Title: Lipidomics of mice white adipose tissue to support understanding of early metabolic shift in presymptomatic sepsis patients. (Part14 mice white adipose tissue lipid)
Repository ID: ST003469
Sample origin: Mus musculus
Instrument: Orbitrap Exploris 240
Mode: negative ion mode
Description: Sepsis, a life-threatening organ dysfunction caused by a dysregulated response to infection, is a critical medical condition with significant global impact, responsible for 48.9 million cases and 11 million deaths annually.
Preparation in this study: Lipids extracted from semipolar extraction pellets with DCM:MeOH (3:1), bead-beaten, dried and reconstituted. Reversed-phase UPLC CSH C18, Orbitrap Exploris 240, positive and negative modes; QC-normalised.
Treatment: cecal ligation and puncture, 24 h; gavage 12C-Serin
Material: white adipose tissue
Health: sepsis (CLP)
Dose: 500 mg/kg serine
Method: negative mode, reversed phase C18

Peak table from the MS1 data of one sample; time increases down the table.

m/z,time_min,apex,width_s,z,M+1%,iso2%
585.981,2.50,1.8e5,10,1,51,96
547.092,2.52,3.0e5,4,1,45,29
566.017,2.54,2.0e5,4,1,41,62
788.026,2.54,1.2e5,5,1,75,46
210.950,2.57,5.5e5,27,-,-,-
729.995,2.57,1.7e5,7,1,60,73
710.049,2.57,1.2e5,5,-,-,-
257.819,2.61,1.5e5,29,-,-,-
607.059,2.62,1.0e6,4,1,43,28
625.984,2.62,6.3e5,4,1,49,60
615.955,2.62,4.9e5,4,1,49,93
636.013,2.62,2.4e5,4,1,40,31
490.090,2.62,1.9e5,4,-,-,-
619.950,2.62,1.4e5,4,1,33,21
492.087,2.64,1.9e5,4,1,25,28
329.249,2.64,1.9e5,4,1,26,-
547.092,2.65,2.5e5,5,1,35,22
566.017,2.65,1.6e5,5,1,38,57
468.150,2.66,3.3e5,4,1,21,67
504.128,2.66,2.3e5,5,1,28,86
493.242,2.66,2.1e5,27,-,-,-
428.074,2.67,3.0e5,5,1,20,81
680.057,2.67,2.6e5,5,1,50,34
491.091,2.68,1.2e5,4,-,-,-
671.099,2.69,1.1e6,3,1,61,44
785.092,2.69,4.2e5,3,1,64,36
466.090,2.69,3.8e5,4,1,28,97
299.002,2.69,1.9e5,26,-,-,-
476.119,2.69,1.4e5,4,1,25,62
805.993,2.70,2.2e5,4,1,77,75
256.955,2.74,4.6e5,27,-,-,-
221.842,2.76,4.3e5,25,-,-,-
232.764,2.81,2.2e5,33,-,-,-
670.028,2.83,8.4e5,5,1,55,71
651.104,2.83,7.0e5,5,1,52,36
680.057,2.83,4.6e5,5,1,52,38
659.999,2.83,3.4e5,6,1,50,95
303.939,2.83,1.4e5,13,1,11,63
204.974,2.83,1.3e5,25,-,-,-
663.994,2.83,1.2e5,6,1,52,16
209.834,2.84,1.7e5,25,-,-,-
261.892,2.84,1.5e5,26,-,-,-
207.837,2.86,4.7e5,26,-,-,-
502.137,2.86,1.3e5,25,1,34,-
219.845,2.87,6.7e5,27,-,-,-
205.840,2.87,4.8e5,25,-,-,-
341.049,2.87,2.6e5,25,-,-,-
255.822,2.88,1.5e5,25,-,-,-
230.766,2.88,1.3e5,26,-,-,-
812.034,2.91,2.3e5,8,-,-,-
771.992,2.93,1.2e6,8,1,60,-
203.087,2.93,1.0e6,7,-,-,-
795.031,2.93,5.4e5,8,-,-,-
759.023,2.93,4.9e5,8,1,55,-
758.073,2.93,4.3e5,8,-,-,-
203.074,2.93,3.4e5,7,-,-,-
733.023,2.93,3.0e5,8,-,-,-
780.027,2.93,1.8e5,7,-,-,-
769.050,2.93,1.7e5,3,-,-,-
742.051,2.94,6.7e5,8,1,54,-
757.025,2.94,5.2e5,8,-,-,-
775.104,2.94,4.1e5,7,-,-,-
1271.231,2.94,3.7e5,7,-,-,-
699.049,2.94,3.4e5,5,1,70,-
823.063,2.94,3.3e5,6,1,68,-
752.081,2.94,3.2e5,8,-,-,-
502.859,2.94,2.5e5,6,-,-,-
201.071,2.94,2.5e5,7,-,-,-
672.149,2.94,2.3e5,5,-,-,-
227.495,2.94,2.2e5,7,-,-,-
700.124,2.94,2.1e5,7,-,-,-
649.126,2.95,1.1e6,5,1,45,-
769.995,2.95,9.2e5,7,1,65,-
635.150,2.95,8.0e5,5,1,64,37
225.025,2.95,6.7e5,4,-,-,-
709.078,2.95,6.6e5,3,1,38,-
680.159,2.95,5.6e5,5,-,-,-
433.102,2.95,4.9e5,4,-,-,-
750.041,2.95,4.0e5,7,1,45,-
317.072,2.95,3.9e5,4,-,-,-
884.033,2.95,2.9e5,4,-,-,-
794.110,2.95,2.7e5,7,-,-,-
741.135,2.95,2.4e5,8,1,70,-
731.119,2.95,2.4e5,7,-,-,-
434.872,2.95,2.2e5,16,-,-,-
570.846,2.95,2.1e5,10,-,-,-
255.770,2.95,1.9e5,8,-,-,-
357.086,2.95,1.5e5,5,-,-,-
299.044,2.96,8.8e5,4,-,-,-
224.027,2.96,7.6e5,4,-,-,-
804.058,2.96,5.3e5,7,1,72,57
769.130,2.96,3.9e5,7,1,48,-
822.063,2.96,3.9e5,7,-,-,-
738.082,2.96,3.9e5,6,1,75,61
203.082,2.96,3.7e5,7,-,-,-
689.138,2.96,3.4e5,5,1,67,54
359.083,2.96,2.6e5,5,-,-,-
798.027,2.96,2.4e5,7,-,-,-
1333.205,2.96,2.2e5,6,-,-,-
701.122,2.96,1.9e5,6,-,-,-
